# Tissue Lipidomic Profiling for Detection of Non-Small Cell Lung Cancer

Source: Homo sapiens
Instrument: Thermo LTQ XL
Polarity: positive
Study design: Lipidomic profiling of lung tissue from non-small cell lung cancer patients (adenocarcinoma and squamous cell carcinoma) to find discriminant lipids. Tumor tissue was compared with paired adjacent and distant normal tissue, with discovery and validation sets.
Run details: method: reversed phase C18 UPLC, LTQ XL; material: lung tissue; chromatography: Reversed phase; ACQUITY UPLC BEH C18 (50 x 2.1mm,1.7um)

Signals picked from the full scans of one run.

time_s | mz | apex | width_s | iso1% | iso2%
710 | 1498.1597 | 9.1e3 | 9 | 97 | -
710 | 733.5955 | 8.8e3 | 15 | - | -
710 | 797.6471 | 6.5e3 | 5 | - | -
710 | 188.1428 | 5.7e3 | 19 | - | -
711 | 774.5421 | 2.8e4 | 19 | - | -
711 | 752.4943 | 8.0e3 | 12 | 56 | -
711 | 752.6508 | 5.9e3 | 17 | - | -
711 | 734.5486 | 5.6e3 | 23 | 67 | -
711 | 752.4805 | 5.6e3 | 13 | - | -
712 | 754.5926 | 4.8e3 | 24 | - | -
714 | 752.5858 | 3.1e4 | 16 | - | -
714 | 752.5373 | 2.7e4 | 12 | 56 | -
714 | 841.6423 | 2.6e4 | 18 | - | -
714 | 703.5705 | 1.2e4 | 27 | - | -
714 | 790.5360 | 6.8e3 | 8 | - | -
714 | 862.6328 | 5.2e3 | 11 | 64 | -
714 | 1496.1081 | 5.0e3 | 11 | - | -
715 | 752.5183 | 1.1e4 | 16 | 52 | -
716 | 1492.0987 | 3.1e4 | 19 | - | -
716 | 1457.1069 | 2.1e4 | 16 | - | -
716 | 1494.1044 | 1.3e4 | 18 | - | -
716 | 199.1073 | 5.3e3 | 7 | - | -
716 | 753.6269 | 4.6e3 | 9 | - | -
717 | 798.6389 | 3.6e4 | 21 | 43 | 26
717 | 732.5919 | 1.7e4 | 19 | - | -
717 | 724.5271 | 1.7e4 | 26 | 42 | 14
717 | 775.5452 | 1.1e4 | 19 | 33 | -
717 | 860.6140 | 7.5e3 | 16 | - | -
717 | 868.5292 | 5.9e3 | 20 | 56 | -
717 | 480.3092 | 5.1e3 | 12 | - | -
717 | 842.6453 | 5.0e3 | 13 | - | -
717 | 429.2435 | 4.9e3 | 14 | - | -
717 | 680.4815 | 4.6e3 | 66 | - | -
718 | 610.5224 | 6.9e3 | 10 | - | -
718 | 839.6712 | 6.7e3 | 13 | - | -
718 | 753.5028 | 6.2e3 | 15 | - | -
719 | 1404.0826 | 5.4e4 | 12 | 86 | 41
719 | 752.5950 | 2.5e4 | 16 | 51 | 13
719 | 1472.1077 | 2.1e4 | 13 | 75 | 39
719 | 702.5179 | 1.9e4 | 9 | 43 | -
719 | 780.5817 | 1.9e4 | 17 | - | -
719 | 702.5746 | 1.6e4 | 16 | 47 | 21
719 | 828.6679 | 1.4e4 | 23 | - | -
719 | 197.2468 | 1.3e4 | 15 | - | -
719 | 273.5057 | 7.2e3 | 10 | - | -
719 | 1495.1097 | 6.3e3 | 14 | - | -
719 | 605.5331 | 5.0e3 | 7 | - | -
720 | 1493.1015 | 3.2e4 | 18 | - | -
720 | 1480.1138 | 3.0e4 | 16 | 91 | 50
720 | 1208.0049 | 2.3e4 | 15 | 82 | 34
720 | 610.5631 | 8.0e3 | 12 | - | -
720 | 1203.0483 | 7.8e3 | 12 | - | -
720 | 766.5750 | 7.0e3 | 18 | - | -
720 | 1295.0534 | 5.5e3 | 14 | 111 | -
720 | 802.6504 | 4.9e3 | 17 | - | -
720 | 1458.1134 | 4.8e3 | 13 | - | -
721 | 631.4712 | 2.6e4 | 15 | 34 | -
721 | 702.5649 | 2.4e4 | 5 | - | -
721 | 783.5732 | 6.4e3 | 21 | - | -
722 | 610.5159 | 4.8e3 | 16 | - | -
724 | 616.5005 | 3.8e4 | 19 | 14 | -
724 | 1431.1004 | 1.7e4 | 17 | 41 | -
724 | 782.5704 | 1.4e4 | 21 | - | -
724 | 801.6460 | 1.1e4 | 21 | - | -
724 | 197.2512 | 1.1e4 | 10 | - | -
724 | 1236.0274 | 7.4e3 | 17 | - | -
724 | 752.6149 | 5.4e3 | 8 | 46 | -
724 | 684.5292 | 4.7e3 | 6 | - | -
727 | 702.4845 | 4.7e3 | 18 | - | -
727 | 702.6035 | 4.6e3 | 8 | - | -
728 | 642.5160 | 2.3e4 | 17 | 15 | -
728 | 804.5910 | 2.2e4 | 17 | 58 | -
728 | 1234.0208 | 2.2e4 | 13 | 79 | -
728 | 1430.0971 | 1.7e4 | 18 | - | -
728 | 657.4867 | 1.7e4 | 14 | 31 | -
728 | 613.5508 | 7.8e3 | 16 | - | -
728 | 847.6902 | 7.3e3 | 20 | 86 | 21
728 | 1260.0390 | 6.5e3 | 12 | - | -
728 | 1072.3087 | 6.0e3 | 14 | 105 | 83
728 | 1204.0529 | 5.9e3 | 14 | - | -
728 | 1229.0644 | 5.3e3 | 12 | 87 | 31
728 | 1321.0684 | 5.0e3 | 4 | 64 | -
729 | 874.6689 | 8.6e3 | 20 | 58 | -
731 | 118.0862 | 3.7e4 | 38 | - | -
731 | 123.0552 | 7.5e3 | 32 | - | -
731 | 636.5338 | 5.1e3 | 15 | - | -
732 | 104.0704 | 1.3e4 | 33 | - | -
732 | 636.5759 | 6.6e3 | 16 | - | -
732 | 822.6014 | 5.5e3 | 18 | 55 | -
733 | 810.6373 | 5.3e3 | 24 | 43 | -
735 | 197.2457 | 6.1e3 | 14 | - | -
736 | 664.5883 | 5.7e3 | 17 | 45 | -
738 | 177.0343 | 3.4e4 | 49 | - | -
738 | 642.5464 | 1.4e4 | 21 | 36 | 10
738 | 328.2856 | 8.1e3 | 30 | - | -
738 | 130.0862 | 6.1e3 | 32 | - | -
739 | 116.1433 | 1.6e4 | 34 | - | -
739 | 104.1068 | 1.2e4 | 28 | - | -
739 | 1279.8270 | 1.2e4 | 24 | - | -
739 | 228.1966 | 7.1e3 | 32 | - | -
741 | 171.1497 | 2.3e4 | 30 | 5 | -
741 | 406.3299 | 1.7e4 | 30 | 21 | -
741 | 132.1019 | 1.0e4 | 30 | - | -
741 | 429.4057 | 9.0e3 | 19 | 21 | -
741 | 130.1590 | 7.8e3 | 18 | - | -
741 | 734.6075 | 6.9e3 | 20 | 53 | -
742 | 228.1504 | 2.7e4 | 29 | - | -
742 | 332.1866 | 1.7e4 | 38 | 16 | -
742 | 122.0964 | 1.0e4 | 27 | - | -
742 | 136.0618 | 5.7e3 | 26 | - | -
742 | 346.2021 | 4.8e3 | 38 | - | -
742 | 205.0865 | 4.8e3 | 22 | - | -
743 | 824.6539 | 1.8e4 | 22 | 47 | -
743 | 1280.8314 | 9.4e3 | 18 | 36 | -
743 | 1132.7739 | 6.4e3 | 21 | 56 | 25
743 | 274.2752 | 4.9e3 | 28 | - | -
744 | 144.1021 | 7.4e3 | 29 | - | -
744 | 315.1601 | 6.8e3 | 37 | - | -
746 | 174.1606 | 3.2e4 | 32 | - | -
746 | 392.2883 | 1.3e4 | 28 | - | -
746 | 184.0738 | 1.0e4 | 34 | - | -
747 | 704.5610 | 4.2e4 | 18 | 26 | 6
747 | 338.3428 | 2.8e4 | 31 | 15 | -
747 | 675.6776 | 9.2e3 | 23 | - | -
751 | 588.5336 | 1.5e4 | 13 | - | -
751 | 548.5410 | 8.8e3 | 16 | 37 | -
751 | 747.6388 | 5.9e3 | 19 | 57 | -
751 | 686.5727 | 4.9e3 | 17 | - | -
753 | 732.5927 | 2.4e4 | 16 | - | -
753 | 780.5919 | 1.2e4 | 23 | 46 | -
753 | 789.6501 | 4.8e3 | 8 | - | -
754 | 766.5758 | 2.7e4 | 19 | 36 | 13
754 | 1490.1543 | 9.5e3 | 15 | - | -
756 | 762.5600 | 1.3e4 | 23 | 76 | 12
756 | 762.6748 | 1.0e4 | 21 | 48 | -
756 | 762.5435 | 8.4e3 | 21 | 57 | 18
757 | 733.5956 | 8.3e3 | 21 | - | -
757 | 878.5697 | 5.4e3 | 11 | 46 | -
758 | 864.6481 | 2.1e4 | 19 | 61 | -
758 | 1253.8126 | 1.3e4 | 17 | 67 | -
758 | 822.6367 | 1.1e4 | 22 | 55 | -
758 | 1491.1579 | 9.2e3 | 14 | 48 | 23
758 | 774.5658 | 8.1e3 | 33 | - | -
758 | 190.6535 | 7.4e3 | 20 | - | -
758 | 826.6320 | 7.0e3 | 17 | - | -
759 | 784.5856 | 3.2e4 | 17 | 37 | -
759 | 804.5752 | 9.1e3 | 24 | - | -
760 | 762.5519 | 9.9e3 | 23 | 57 | -
761 | 763.6554 | 6.5e3 | 11 | - | -
762 | 762.6573 | 1.3e4 | 20 | 40 | -
762 | 763.6467 | 9.6e3 | 21 | - | -
762 | 762.5030 | 7.6e3 | 21 | 51 | -
762 | 762.6994 | 6.3e3 | 19 | - | -
763 | 788.7338 | 5.6e3 | 5 | - | -
763 | 619.5864 | 5.5e3 | 38 | - | -
764 | 762.6320 | 3.9e4 | 16 | - | -
764 | 762.5208 | 7.0e3 | 17 | - | -
764 | 797.6082 | 6.6e3 | 11 | - | -
764 | 760.6237 | 6.1e3 | 14 | - | -
764 | 429.2118 | 5.7e3 | 15 | - | -
764 | 782.6248 | 4.9e3 | 23 | - | -
765 | 283.7540 | 1.7e4 | 17 | - | -
765 | 788.4857 | 8.2e3 | 16 | 73 | -
765 | 788.4326 | 4.9e3 | 23 | 86 | -
765 | 789.4931 | 4.9e3 | 6 | - | -
765 | 593.5702 | 4.7e3 | 12 | - | -
766 | 788.4080 | 5.9e3 | 22 | - | -
766 | 788.4249 | 5.8e3 | 22 | 113 | -
766 | 840.6369 | 5.0e3 | 14 | - | -
767 | 788.5276 | 1.1e4 | 15 | 46 | -
768 | 788.5837 | 4.9e4 | 21 | 52 | 14
768 | 789.6601 | 2.8e4 | 24 | 24 | -
768 | 789.6726 | 1.4e4 | 18 | 31 | -
768 | 788.5150 | 1.4e4 | 13 | 46 | -
768 | 592.5673 | 1.2e4 | 23 | - | -
768 | 788.7211 | 1.2e4 | 9 | 60 | -
768 | 788.7721 | 6.9e3 | 27 | - | -
768 | 789.7413 | 6.2e3 | 7 | - | -
768 | 788.7889 | 6.2e3 | 24 | 56 | -
768 | 760.6743 | 5.4e3 | 14 | - | -
768 | 788.8493 | 5.3e3 | 19 | - | -
769 | 838.6324 | 3.8e4 | 23 | - | -
769 | 811.6311 | 2.8e4 | 26 | 43 | -
769 | 814.6962 | 1.1e4 | 22 | - | -
769 | 811.5634 | 7.7e3 | 5 | - | -
769 | 811.7921 | 7.5e3 | 30 | 88 | -
769 | 1193.9243 | 4.8e3 | 20 | - | -
769 | 811.8221 | 4.7e3 | 27 | - | -
770 | 811.6066 | 2.5e4 | 16 | - | -
770 | 788.6783 | 2.5e4 | 18 | 45 | 17
770 | 788.5719 | 2.5e4 | 14 | 49 | -
770 | 788.5532 | 2.2e4 | 19 | 45 | 14
770 | 814.6519 | 1.3e4 | 9 | - | -
770 | 812.6225 | 1.0e4 | 18 | - | -
770 | 788.4937 | 9.6e3 | 23 | 60 | -
770 | 788.7518 | 9.1e3 | 23 | - | -
770 | 1206.9312 | 5.8e3 | 15 | - | -
771 | 788.6597 | 3.7e4 | 26 | - | -
771 | 789.6979 | 9.4e3 | 22 | - | -
771 | 788.8541 | 4.9e3 | 12 | - | -
772 | 812.6397 | 2.2e4 | 20 | - | -
772 | 812.7178 | 1.4e4 | 12 | 38 | -
772 | 788.5401 | 1.3e4 | 10 | 50 | 23
772 | 812.5965 | 6.9e3 | 24 | - | -
772 | 904.5861 | 5.7e3 | 28 | - | -
772 | 788.7957 | 5.7e3 | 4 | - | -
772 | 812.7749 | 4.8e3 | 17 | - | -
773 | 762.6417 | 1.2e4 | 8 | - | -
773 | 199.1002 | 9.5e3 | 10 | - | -
773 | 789.7131 | 8.3e3 | 5 | - | -
773 | 1206.4253 | 7.3e3 | 13 | - | -
773 | 805.5794 | 6.3e3 | 5 | - | -
773 | 429.2036 | 5.7e3 | 5 | - | -
773 | 1217.4660 | 5.2e3 | 6 | - | -
773 | 812.5700 | 4.7e3 | 20 | - | -
774 | 833.6509 | 5.2e4 | 24 | 49 | -
774 | 839.6352 | 2.1e4 | 22 | - | -
774 | 197.2404 | 1.5e4 | 5 | - | -
774 | 618.5829 | 1.3e4 | 30 | - | -
774 | 197.1575 | 1.3e4 | 25 | 14 | -
774 | 824.1495 | 1.1e4 | 6 | - | -
774 | 202.9204 | 1.1e4 | 25 | 18 | -
774 | 273.5057 | 1.0e4 | 9 | - | -
774 | 781.6216 | 7.5e3 | 26 | - | -
774 | 770.5711 | 6.8e3 | 5 | 49 | -
774 | 203.1710 | 6.3e3 | 22 | - | -
774 | 197.4081 | 6.2e3 | 25 | - | -
774 | 799.6114 | 5.0e3 | 16 | 101 | -
774 | 826.5725 | 4.8e3 | 18 | 56 | -
775 | 789.6487 | 4.9e4 | 12 | 24 | -
775 | 810.6002 | 4.7e4 | 32 | 33 | 21
775 | 789.5934 | 3.8e4 | 16 | - | -
775 | 881.6325 | 1.8e4 | 26 | - | -
775 | 759.6707 | 1.7e4 | 15 | - | -
775 | 759.6141 | 1.2e4 | 5 | 42 | -
775 | 759.6777 | 1.0e4 | 20 | - | -
775 | 813.1208 | 7.2e3 | 9 | 53 | -
775 | 788.3736 | 6.1e3 | 12 | - | -
775 | 799.6405 | 6.1e3 | 25 | 39 | -
775 | 813.6380 | 4.9e3 | 18 | - | -
776 | 788.6701 | 3.0e4 | 20 | - | -
776 | 811.7244 | 2.6e4 | 15 | - | -
776 | 788.5643 | 2.5e4 | 17 | 46 | -
776 | 788.6918 | 2.2e4 | 22 | 51 | -
776 | 811.7451 | 1.9e4 | 17 | - | -
776 | 788.7068 | 1.4e4 | 17 | 51 | -
776 | 812.7379 | 8.4e3 | 18 | - | -
776 | 788.4719 | 7.4e3 | 11 | 34 | -
776 | 1217.9732 | 5.9e3 | 6 | - | -
776 | 425.3122 | 5.8e3 | 25 | - | -
776 | 759.5880 | 5.3e3 | 9 | - | -
776 | 200.0078 | 5.3e3 | 19 | - | -
776 | 199.1062 | 5.1e3 | 14 | - | -
776 | 811.1422 | 4.6e3 | 12 | - | -
777 | 811.8529 | 4.7e3 | 16 | - | -
778 | 788.7119 | 8.2e3 | 11 | - | -
778 | 1217.4500 | 5.4e3 | 10 | - | -
779 | 811.6208 | 2.6e4 | 26 | - | -
779 | 811.7316 | 1.6e4 | 13 | - | -
779 | 762.6462 | 1.1e4 | 7 | - | -
779 | 815.6546 | 9.4e3 | 11 | - | -
779 | 812.5990 | 8.8e3 | 9 | - | -
779 | 811.5793 | 7.9e3 | 8 | - | -
779 | 788.7801 | 6.7e3 | 21 | 65 | -
779 | 788.4570 | 6.2e3 | 9 | - | -
779 | 811.5061 | 6.0e3 | 15 | 120 | -
779 | 811.4659 | 5.6e3 | 21 | 54 | -
779 | 811.4313 | 5.2e3 | 15 | 135 | -
779 | 811.4449 | 4.8e3 | 11 | - | -
780 | 197.2458 | 1.5e4 | 8 | - | -
780 | 811.7583 | 1.2e4 | 16 | 59 | -
780 | 772.6337 | 7.6e3 | 12 | 50 | -
780 | 835.6571 | 6.4e3 | 23 | - | -
780 | 429.1871 | 5.4e3 | 12 | - | -
781 | 788.6955 | 1.8e4 | 14 | - | -
781 | 812.7495 | 8.9e3 | 20 | - | -
781 | 789.5582 | 8.0e3 | 13 | - | -
781 | 811.5259 | 6.2e3 | 13 | 79 | -
782 | 890.6638 | 1.4e4 | 21 | 38 | -
782 | 882.6357 | 9.7e3 | 24 | - | -
782 | 1217.9517 | 7.7e3 | 12 | - | -
782 | 970.7200 | 7.4e3 | 15 | 57 | -
782 | 949.6204 | 6.5e3 | 14 | - | -
782 | 965.6647 | 4.7e3 | 11 | - | -
783 | 823.6477 | 6.3e3 | 16 | - | -
783 | 811.5461 | 6.1e3 | 10 | - | -
785 | 812.6058 | 5.8e3 | 9 | - | -
786 | 197.2467 | 9.5e3 | 9 | - | -
786 | 648.5576 | 6.0e3 | 24 | - | -
786 | 825.6670 | 4.8e3 | 6 | 47 | -
787 | 644.5992 | 4.4e4 | 21 | - | -
787 | 734.6081 | 3.1e4 | 22 | - | -
787 | 788.5648 | 7.3e3 | 10 | - | -
787 | 817.6409 | 6.7e3 | 23 | - | -
788 | 811.7474 | 7.7e3 | 6 | - | -
788 | 730.5760 | 5.7e3 | 24 | 54 | -
788 | 812.6090 | 4.9e3 | 8 | 43 | 69
789 | 850.6692 | 6.4e3 | 21 | 59 | 26
789 | 1280.8620 | 4.8e3 | 16 | 82 | 51
790 | 778.5784 | 3.5e4 | 20 | 43 | 7
790 | 1263.8333 | 3.0e4 | 22 | 75 | 29
790 | 645.6021 | 1.6e4 | 22 | 22 | -
790 | 735.6113 | 1.2e4 | 23 | - | -
790 | 836.6138 | 6.2e3 | 12 | 49 | -
791 | 842.6545 | 4.9e3 | 30 | - | -
792 | 812.6406 | 6.7e3 | 7 | - | -
794 | 688.5891 | 7.0e3 | 17 | - | -
796 | 840.6493 | 4.0e4 | 29 | 43 | -
797 | 824.6536 | 2.3e4 | 23 | 47 | -
797 | 839.6917 | 6.4e3 | 38 | 20 | -
801 | 184.1701 | 4.7e3 | 30 | - | -
802 | 754.5779 | 5.3e4 | 21 | 34 | 7
802 | 123.0553 | 8.8e3 | 59 | - | -
802 | 822.6372 | 8.3e3 | 23 | 46 | -
802 | 346.2022 | 5.1e3 | 62 | - | -
802 | 197.2453 | 4.7e3 | 10 | - | -
803 | 174.1607 | 3.7e4 | 86 | - | -
803 | 177.0344 | 3.4e4 | 35 | - | -
803 | 228.1505 | 3.2e4 | 58 | - | -
803 | 332.1868 | 2.1e4 | 58 | - | -
803 | 1237.8173 | 1.4e4 | 20 | 65 | 26
803 | 104.0704 | 1.4e4 | 64 | - | -
803 | 315.1601 | 7.6e3 | 35 | - | -
803 | 110.0599 | 6.7e3 | 47 | - | -
803 | 130.0863 | 6.4e3 | 34 | - | -
803 | 618.5468 | 6.1e3 | 32 | 55 | -
803 | 186.0443 | 5.5e3 | 56 | - | -
803 | 141.1136 | 4.6e3 | 20 | - | -
805 | 184.0739 | 1.1e4 | 30 | - | -
805 | 172.1337 | 5.2e3 | 57 | - | -
805 | 250.9570 | 4.9e3 | 78 | - | -
806 | 118.0863 | 4.1e4 | 65 | - | -
806 | 171.1497 | 2.7e4 | 58 | - | -
806 | 429.4059 | 1.3e4 | 25 | 18 | -
806 | 132.1020 | 1.2e4 | 58 | - | -
807 | 116.1433 | 1.7e4 | 87 | - | -
807 | 104.1068 | 1.4e4 | 34 | - | -
807 | 144.1021 | 8.5e3 | 32 | - | -
807 | 136.0619 | 6.6e3 | 36 | - | -
807 | 100.1119 | 5.6e3 | 22 | - | -
809 | 274.2752 | 5.9e3 | 80 | 17 | -
811 | 125.1073 | 5.7e3 | 31 | - | -
814 | 122.0964 | 1.0e4 | 63 | - | -
814 | 130.1591 | 1.0e4 | 25 | - | -
815 | 720.5567 | 2.0e4 | 21 | 34 | -
815 | 822.6019 | 1.1e4 | 22 | 41 | 14
816 | 686.5748 | 5.6e4 | 21 | - | -
820 | 716.5618 | 3.4e4 | 20 | 30 | -
820 | 766.5755 | 6.6e3 | 22 | 47 | -
820 | 644.5627 | 5.0e3 | 33 | 50 | -
821 | 772.5879 | 5.5e4 | 37 | 37 | 8
821 | 687.5774 | 1.9e4 | 21 | 11 | -
821 | 621.5645 | 1.5e4 | 33 | 19 | -
821 | 625.5611 | 5.6e3 | 20 | - | -
821 | 691.5288 | 4.9e3 | 21 | - | -
822 | 667.5285 | 9.6e3 | 19 | 44 | 14
822 | 746.6269 | 6.3e3 | 20 | 40 | -
822 | 746.5149 | 5.5e3 | 19 | 43 | -
823 | 605.5288 | 5.8e3 | 15 | - | -
824 | 796.5865 | 1.5e4 | 18 | 48 | -
824 | 769.5556 | 9.7e3 | 20 | - | -
824 | 605.5175 | 6.4e3 | 8 | 60 | -
824 | 197.2362 | 6.2e3 | 9 | - | -
827 | 624.5576 | 1.4e4 | 17 | - | -
827 | 746.5494 | 1.4e4 | 18 | 48 | 11
827 | 746.6349 | 5.4e3 | 14 | 36 | -
828 | 688.5901 | 4.2e4 | 18 | 35 | -
828 | 815.6602 | 6.4e3 | 21 | - | -
828 | 746.5229 | 4.7e3 | 14 | 52 | -
829 | 768.5529 | 2.5e4 | 20 | - | -
829 | 756.6369 | 2.3e4 | 18 | 43 | 11
829 | 746.6186 | 5.9e3 | 17 | - | -
829 | 197.2390 | 5.6e3 | 7 | - | -
830 | 568.5676 | 1.4e4 | 17 | 41 | -
830 | 746.5408 | 1.3e4 | 15 | 52 | 12
830 | 746.6098 | 1.1e4 | 14 | - | -
833 | 830.6488 | 8.4e3 | 14 | 53 | 16
833 | 714.6049 | 7.6e3 | 29 | 56 | 16
833 | 862.5398 | 5.8e3 | 20 | - | -
834 | 620.5616 | 5.2e4 | 33 | - | -
834 | 799.6055 | 6.5e3 | 18 | 25 | -
834 | 848.6172 | 5.2e3 | 15 | 64 | 32
834 | 782.6516 | 4.9e3 | 19 | 57 | -
834 | 407.3331 | 4.9e3 | 42 | - | -
835 | 900.6853 | 1.6e4 | 15 | 53 | 16
835 | 594.5834 | 6.7e3 | 15 | - | -
840 | 406.3303 | 2.9e4 | 32 | - | -
840 | 798.6032 | 1.2e4 | 19 | - | -
840 | 848.6539 | 1.2e4 | 18 | 67 | -
840 | 328.2857 | 1.0e4 | 60 | - | -
840 | 228.1968 | 8.0e3 | 66 | - | -
840 | 651.5335 | 7.5e3 | 16 | 31 | -
843 | 338.3430 | 4.6e4 | 57 | 16 | -
843 | 670.6149 | 7.6e3 | 14 | 41 | -
843 | 804.5919 | 5.9e3 | 13 | 30 | -
843 | 672.5935 | 5.4e3 | 19 | 40 | -
846 | 675.6781 | 1.8e4 | 31 | 48 | 9
846 | 892.6802 | 1.3e4 | 17 | 53 | 16
846 | 1267.8288 | 1.2e4 | 17 | 65 | 22
846 | 822.6379 | 8.7e3 | 15 | 51 | -
